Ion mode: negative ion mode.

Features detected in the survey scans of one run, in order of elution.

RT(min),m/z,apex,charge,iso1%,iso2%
84.28,851.954,3.9e3,-,-,-
84.28,791.159,3.8e3,-,-,-
84.28,270.125,3.7e3,-,-,-
84.28,698.846,3.6e3,-,-,-
84.28,1204.451,3.6e3,-,-,-
84.28,447.999,3.5e3,-,-,-
84.28,946.815,3.4e3,-,-,-
84.28,1075.311,3.2e3,-,-,-
84.28,390.835,3.1e3,-,-,-
84.28,1075.956,3.0e3,-,-,-
84.28,339.047,2.9e3,-,-,-
84.28,404.906,2.8e3,-,-,-
84.28,270.980,2.6e3,-,-,-
84.28,222.956,2.6e3,-,-,-
84.28,853.952,2.4e3,-,-,-
84.28,728.805,2.4e3,-,-,-
84.31,1448.784,6.7e3,1,23,-
84.31,448.840,4.3e3,-,-,-
84.31,366.035,3.3e3,-,-,-
84.31,711.358,2.6e3,-,-,-
84.31,720.813,2.5e3,1,62,-
84.31,306.956,2.4e3,-,-,-
84.31,891.240,1.9e3,-,-,-
84.34,948.814,1.7e3,-,-,-
84.39,163.957,1.8e3,-,-,-
84.43,445.849,1.8e3,-,-,-
